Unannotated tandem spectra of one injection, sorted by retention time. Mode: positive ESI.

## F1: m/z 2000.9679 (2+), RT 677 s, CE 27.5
378.840   3;
465.239   3;
500.134   2;
603.537   17;
604.541   6;
625.518   80;
626.523   30;
627.528   8;
649.517   20;
650.523   8;
651.535   6;
749.511   58;
750.515   29;
751.514   6;
773.512   10;
774.516   4;
775.526   7;
808.584   100;
809.588   45;
810.588   13;
832.584   17;
833.588   10;
834.601   10;
867.991   3;
869.521   3;
966.152   3;
1015.483   2;
1595.183   4

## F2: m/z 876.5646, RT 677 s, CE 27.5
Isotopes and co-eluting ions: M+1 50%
86.097   32;
91.953   29;
146.982   100;
184.074   4;
206.250   3;
465.234   5;
603.542   27;
625.419   6;
625.518   86;
749.513   34;
808.586   24

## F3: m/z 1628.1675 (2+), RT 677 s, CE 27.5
418.987   4;
523.936   5;
583.934   5;
603.537   23;
625.518   91;
626.524   37;
628.901   5;
654.783   5;
678.110   4;
749.512   65;
750.512   29;
751.525   6;
763.723   5;
808.585   100;
809.588   51;
810.601   5;
1230.741   5;
1457.188   5;
1567.909   6;
1595.189   6

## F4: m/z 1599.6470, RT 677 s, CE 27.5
125.000   4;
146.982   2;
184.074   100;
185.077   9;
198.090   4;
502.330   4

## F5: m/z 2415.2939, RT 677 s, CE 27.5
174.262   4;
184.074   7;
198.089   11;
233.363   4;
240.341   4;
383.946   5;
429.744   5;
603.452   6;
603.536   30;
604.543   6;
609.250   6;
625.519   90;
626.522   37;
627.522   7;
749.391   8;
749.513   65;
750.516   19;
808.585   100;
809.588   35;
810.591   8

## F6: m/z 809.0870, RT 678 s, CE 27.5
57.070   2;
67.054   2;
71.086   2;
81.070   3;
86.097   31;
95.086   5;
109.101   3;
146.982   100;
184.074   7;
188.009   2;
465.239   4;
603.537   16;
604.539   3;
625.518   40;
626.522   7;
749.512   8

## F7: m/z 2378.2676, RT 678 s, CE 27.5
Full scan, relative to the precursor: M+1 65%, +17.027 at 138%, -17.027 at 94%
184.074   100;
185.076   10;
198.089   13;
205.099   8;
227.160   7;
227.182   8;
246.831   7;
412.258   10;
460.460   10;
489.793   9;
528.098   8;
603.536   15;
625.521   51;
749.512   24;
750.505   10;
808.588   29;
809.593   18

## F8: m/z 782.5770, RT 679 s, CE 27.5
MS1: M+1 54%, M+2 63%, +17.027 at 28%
86.097   5;
91.948   3;
91.955   3;
146.982   7;
184.074   100;
599.499   3

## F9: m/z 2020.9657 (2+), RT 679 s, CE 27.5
603.537   13;
604.546   3;
625.518   66;
626.522   18;
749.513   53;
750.514   21;
800.626   3;
808.585   100;
809.589   30;
810.587   5;
984.011   2;
1594.180   8;
1595.167   7;
1815.980   2

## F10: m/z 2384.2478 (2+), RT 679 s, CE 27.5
465.242   3;
603.537   15;
604.540   8;
605.547   2;
625.518   73;
626.522   34;
627.523   10;
749.512   60;
750.515   38;
751.514   10;
752.527   2;
786.607   3;
800.612   3;
801.626   3;
808.585   100;
809.588   66;
810.591   24;
811.593   6;
812.514   7;
813.528   3;
1594.173   7;
1595.188   7;
1596.200   6;
1597.175   3;
1598.134   6;
1599.128   5;
1600.109   3;
4027.572   2

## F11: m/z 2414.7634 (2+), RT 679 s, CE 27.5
603.537   14;
625.520   53;
626.522   21;
644.273   4;
694.723   4;
749.514   58;
750.514   19;
808.586   100;
809.584   34;
810.584   8;
974.901   5;
1594.182   9;
1613.115   6;
1998.111   5

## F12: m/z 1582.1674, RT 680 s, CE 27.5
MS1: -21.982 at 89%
109.702   5;
116.762   6;
146.982   39;
177.849   7;
181.400   6;
182.945   6;
184.074   100;
185.077   9;
198.090   9;
218.921   8;
249.778   9;
256.319   7;
414.773   8;
603.537   13;
625.516   44;
626.520   17;
701.494   10;
749.513   25;
808.585   25;
888.102   10;
1129.249   12

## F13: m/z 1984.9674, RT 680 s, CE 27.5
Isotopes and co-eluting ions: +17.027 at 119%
146.982   33;
159.902   11;
170.243   13;
171.881   11;
184.073   100;
223.113   14;
226.462   17;
313.155   15;
396.225   19;
461.303   15;
603.547   21;
625.519   48;
626.511   21;
712.521   22;
749.523   32;
1093.417   23;
1149.665   19;
1167.328   20;
1312.437   22;
1540.260   24

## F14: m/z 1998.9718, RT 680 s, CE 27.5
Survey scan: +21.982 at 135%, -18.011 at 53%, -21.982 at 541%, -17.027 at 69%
146.982   64;
160.166   10;
184.074   36;
246.890   10;
255.603   9;
359.244   13;
491.157   14;
603.536   28;
625.519   100;
626.520   29;
649.522   35;
749.513   80;
750.529   16;
773.518   16;
808.585   91;
809.588   33;
1014.816   15

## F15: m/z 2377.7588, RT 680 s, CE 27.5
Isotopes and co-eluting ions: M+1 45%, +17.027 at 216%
169.522   12;
169.541   11;
184.074   100;
198.089   14;
204.683   12;
271.205   16;
352.305   16;
365.870   16;
421.562   15;
603.537   27;
625.521   91;
626.526   49;
749.511   48;
750.519   22;
808.585   89;
809.585   32;
1072.038   21;
1103.859   24;
1486.313   24;
2063.469   24

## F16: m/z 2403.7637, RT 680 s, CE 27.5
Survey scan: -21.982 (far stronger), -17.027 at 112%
167.326   7;
184.073   30;
199.398   8;
210.505   10;
297.070   9;
297.630   10;
412.348   12;
521.652   12;
574.980   14;
599.488   12;
603.539   17;
604.544   20;
625.519   100;
626.523   28;
749.512   63;
750.519   15;
808.580   92;
809.586   31;
865.811   14;
1218.210   16;
1392.878   15;
1856.026   17

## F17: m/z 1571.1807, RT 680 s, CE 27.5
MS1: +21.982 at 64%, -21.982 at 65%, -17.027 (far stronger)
125.000   3;
146.982   3;
184.074   100;
303.578   2;
606.527   2;
786.611   4;
955.105   2;
1536.304   2

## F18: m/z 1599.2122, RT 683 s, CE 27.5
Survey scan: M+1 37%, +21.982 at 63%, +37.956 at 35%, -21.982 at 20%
125.000   3;
146.982   13;
184.074   100;
185.078   10;
186.079   2;
198.090   3;
502.340   2;
603.543   4;
604.540   5;
625.518   15;
626.525   11;
627.534   2;
749.517   5;
750.521   5;
751.519   2;
808.595   8;
809.591   4;
811.600   2

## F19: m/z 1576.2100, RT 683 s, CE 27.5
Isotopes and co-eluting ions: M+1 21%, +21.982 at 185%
146.982   17;
184.074   100;
185.078   19;
186.079   8;
465.239   2;
603.536   8;
625.518   36;
749.513   21;
787.611   2;
808.588   19

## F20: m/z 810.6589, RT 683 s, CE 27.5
86.097   5;
146.982   4;
184.074   100;
627.525   2

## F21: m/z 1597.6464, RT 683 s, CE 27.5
125.000   3;
146.982   23;
184.074   100;
185.077   7;
198.090   3;
603.536   5;
604.543   5;
605.549   3;
625.518   20;
626.522   18;
627.525   10;
628.534   3;
749.509   9;
750.513   9;
751.516   5;
808.586   8;
809.585   8;
810.592   5;
811.597   3

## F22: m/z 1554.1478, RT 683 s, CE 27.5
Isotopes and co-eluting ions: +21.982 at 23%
125.000   3;
184.074   100;
786.601   6

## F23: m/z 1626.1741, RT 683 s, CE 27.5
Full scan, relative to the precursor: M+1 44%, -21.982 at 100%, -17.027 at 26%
112.583   7;
116.608   8;
139.623   9;
146.982   55;
158.470   9;
160.894   8;
166.187   10;
170.444   9;
184.074   72;
300.092   13;
327.298   12;
376.013   11;
465.010   16;
482.814   12;
603.537   26;
604.539   18;
625.518   100;
626.525   32;
749.511   62;
750.513   18;
808.589   41;
809.591   26;
1106.697   18

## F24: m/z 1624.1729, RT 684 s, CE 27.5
118.081   3;
129.605   3;
146.982   20;
160.306   3;
161.098   3;
184.074   100;
185.077   8;
198.088   7;
216.077   4;
225.023   4;
237.561   5;
251.091   4;
307.409   5;
315.880   4;
346.976   5;
527.388   6;
565.919   5;
603.538   10;
625.519   32;
626.528   15;
749.511   23;
776.156   6;
808.584   16;
809.593   15;
1418.379   7

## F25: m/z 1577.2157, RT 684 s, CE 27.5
128.859   3;
130.560   3;
139.808   3;
146.982   70;
160.324   3;
184.074   100;
185.077   17;
186.078   9;
208.511   4;
259.533   4;
266.800   4;
366.160   5;
581.403   6;
593.679   5;
603.538   26;
604.542   17;
625.520   88;
626.520   51;
749.511   42;
750.513   35;
808.587   45;
809.586   34;
1214.144   6;
1381.895   9

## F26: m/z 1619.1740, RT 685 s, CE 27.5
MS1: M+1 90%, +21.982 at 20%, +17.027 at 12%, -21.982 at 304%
129.040   4;
146.848   5;
146.982   93;
184.074   22;
198.089   12;
272.734   6;
312.681   6;
545.879   8;
603.537   22;
604.542   21;
608.054   7;
625.520   100;
626.524   49;
627.529   16;
649.519   62;
650.519   46;
749.510   54;
750.513   33;
773.514   21;
774.521   14;
808.581   38;
809.589   35;
832.591   12;
833.599   12;
1245.572   9;
1383.498   9;
1580.303   8;
1611.624   8

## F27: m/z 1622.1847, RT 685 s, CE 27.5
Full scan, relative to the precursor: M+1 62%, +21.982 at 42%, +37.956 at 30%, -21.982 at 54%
132.464   2;
146.982   15;
169.245   3;
184.074   100;
205.086   3;
215.229   3;
219.779   3;
233.148   3;
233.854   3;
276.817   4;
287.524   4;
307.286   5;
380.789   4;
402.672   4;
434.756   4;
473.620   4;
625.520   14;
626.522   7;
635.885   5;
688.839   5;
749.516   8;
773.524   5;
1543.145   5

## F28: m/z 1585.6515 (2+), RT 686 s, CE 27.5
230.178   7;
351.871   12;
413.605   9;
518.014   12;
603.538   22;
625.519   79;
626.528   27;
749.510   61;
750.513   27;
786.604   23;
808.585   100;
809.589   44;
2045.451   14;
2110.476   15;
2165.166   17

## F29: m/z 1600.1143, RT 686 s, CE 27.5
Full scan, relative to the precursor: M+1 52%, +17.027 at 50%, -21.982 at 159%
125.000   5;
129.038   3;
146.982   25;
184.074   100;
185.077   10;
186.077   4;
186.353   4;
267.611   4;
349.721   5;
625.521   22;
626.525   18;
627.530   10;
649.520   9;
749.517   12;
750.525   9

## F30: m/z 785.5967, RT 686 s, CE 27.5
86.097   5;
91.950   7;
91.955   3;
184.074   100;
185.077   3;
223.957   2

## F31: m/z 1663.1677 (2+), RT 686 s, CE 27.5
260.160   2;
302.077   3;
323.128   3;
603.536   13;
604.538   5;
625.519   62;
626.522   27;
640.349   3;
729.871   3;
749.512   57;
750.518   26;
808.585   100;
809.589   50;
943.213   4;
1420.835   4;
1595.180   11;
1703.827   4;
2149.841   4;
2690.126   4

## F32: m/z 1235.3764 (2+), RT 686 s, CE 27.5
184.075   2;
203.087   2;
211.578   2;
221.999   2;
413.001   3;
586.416   3;
603.537   24;
604.541   5;
611.427   3;
625.519   96;
626.520   24;
627.532   4;
709.565   3;
749.513   63;
750.512   18;
808.584   100;
809.589   37;
1201.807   3;
2172.793   4

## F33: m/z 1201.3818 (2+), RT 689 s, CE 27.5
465.239   4;
603.537   24;
604.542   8;
625.519   100;
626.522   28;
627.526   2;
749.512   57;
750.516   19;
808.585   79;
809.589   29

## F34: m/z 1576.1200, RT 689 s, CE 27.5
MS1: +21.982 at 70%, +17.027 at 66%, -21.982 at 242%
132.034   4;
133.602   4;
134.677   4;
136.119   4;
146.982   27;
161.508   5;
179.856   4;
180.894   4;
184.074   100;
185.078   19;
186.079   13;
212.330   6;
267.426   5;
325.492   6;
425.999   7;
446.536   7;
603.540   10;
625.519   33;
749.511   14;
808.592   17

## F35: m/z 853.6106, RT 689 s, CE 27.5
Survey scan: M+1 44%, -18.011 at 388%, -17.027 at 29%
60.733   20;
91.948   64;
91.954   100;
126.350   22;
130.254   19;
166.822   20

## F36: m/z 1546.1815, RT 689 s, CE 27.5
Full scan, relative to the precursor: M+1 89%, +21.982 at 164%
134.244   5;
142.970   4;
146.981   7;
155.741   6;
184.074   100;
325.423   7;
528.189   7;
530.508   9;
625.519   8;
773.927   9

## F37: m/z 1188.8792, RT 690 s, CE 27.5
86.096   28;
91.951   100;
146.982   93;
589.431   27;
599.498   37;
622.722   25;
625.513   70;
626.523   31;
725.180   27;
745.614   23;
766.195   26

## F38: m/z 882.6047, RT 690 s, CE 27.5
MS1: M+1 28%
63.988   26;
91.954   100;
95.856   29;
113.086   27;
229.195   35;
353.985   29

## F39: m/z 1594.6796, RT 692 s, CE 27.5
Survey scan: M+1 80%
146.982   48;
184.074   3;
188.009   2;
198.089   5;
465.242   5;
469.274   2;
603.536   27;
604.546   4;
625.518   100;
626.521   10;
749.379   3;
749.511   50;
750.520   7;
808.586   45;
809.595   5;
927.925   2

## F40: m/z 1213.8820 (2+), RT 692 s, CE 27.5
185.438   11;
228.310   11;
296.973   11;
456.898   15;
603.536   26;
625.520   87;
626.521   31;
649.519   36;
650.520   17;
749.511   72;
750.516   21;
773.514   23;
808.582   100;
809.588   22;
832.590   28;
1128.474   16;
1173.326   19;
2203.584   21

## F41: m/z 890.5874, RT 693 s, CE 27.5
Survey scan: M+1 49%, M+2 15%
62.053   10;
86.097   24;
91.951   39;
103.046   10;
146.982   100;
182.114   12;
452.714   12;
603.538   24;
625.518   89;
649.521   15;
742.074   11;
749.504   35;
808.576   25;
857.159   15

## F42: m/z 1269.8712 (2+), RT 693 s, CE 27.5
287.159   15;
603.535   26;
625.518   95;
749.513   70;
750.522   29;
808.584   100;
809.592   29;
1159.576   25

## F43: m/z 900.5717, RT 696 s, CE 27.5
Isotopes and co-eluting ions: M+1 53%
67.074   6;
86.097   32;
91.949   21;
91.955   19;
120.947   7;
146.982   63;
160.138   8;
304.758   8;
627.530   12;
649.519   100;
658.850   9;
773.507   30;
832.579   20

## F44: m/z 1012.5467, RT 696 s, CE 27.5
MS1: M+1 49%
86.097   34;
91.951   60;
146.982   67;
175.086   14;
185.052   14;
410.140   13;
554.491   14;
603.534   22;
617.525   14;
625.519   100;
625.802   14;
749.506   70;
759.101   15;
808.583   65

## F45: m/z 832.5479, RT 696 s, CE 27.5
71.086   3;
81.070   3;
85.101   2;
86.097   39;
91.950   8;
95.086   3;
119.086   2;
120.967   3;
146.982   85;
184.074   16;
222.014   14;
341.305   10;
489.238   6;
627.537   12;
649.516   100;
773.512   13

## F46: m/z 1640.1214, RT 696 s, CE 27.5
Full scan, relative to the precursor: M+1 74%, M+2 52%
118.802   27;
129.507   26;
133.119   31;
146.982   95;
168.328   33;
190.323   41;
209.364   40;
217.603   37;
278.881   42;
290.681   41;
301.216   44;
317.719   42;
399.734   46;
610.658   51;
625.519   100;
715.699   51;
914.122   54;
1066.849   69

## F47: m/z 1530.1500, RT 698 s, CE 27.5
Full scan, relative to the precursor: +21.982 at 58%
125.000   3;
184.074   100;
786.600   4

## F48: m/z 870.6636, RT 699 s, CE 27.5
86.097   13;
91.954   5;
95.086   2;
125.000   2;
146.982   14;
184.074   100;
665.557   2;
687.535   22;
788.516   4;
811.531   3

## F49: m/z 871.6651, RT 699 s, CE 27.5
86.097   9;
91.949   7;
91.955   6;
102.924   3;
108.981   3;
109.143   3;
125.001   3;
146.982   11;
184.074   100;
185.077   9;
333.681   4;
688.536   20

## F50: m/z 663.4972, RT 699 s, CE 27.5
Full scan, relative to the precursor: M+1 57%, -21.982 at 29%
91.953   54;
134.121   8;
177.072   9;
199.856   8;
439.204   35;
495.266   100;
551.327   33;
663.498   62

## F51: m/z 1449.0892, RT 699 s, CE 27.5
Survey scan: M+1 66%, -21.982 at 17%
100.351   54;
100.572   53;
104.359   60;
146.983   100;
228.516   71;
368.649   73;
625.519   75;
640.518   73

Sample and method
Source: Mus musculus
Acquired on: Thermo Q Exactive Orbitrap
Medium: control diet
Treatment: dimethyl fumarate
Material: blood plasma
Sample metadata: chromatography: Reversed phase; Thermo Acclaim C30 (150 x 2.1mm,3um); sample source: Plasma; diet: ctrl
Study: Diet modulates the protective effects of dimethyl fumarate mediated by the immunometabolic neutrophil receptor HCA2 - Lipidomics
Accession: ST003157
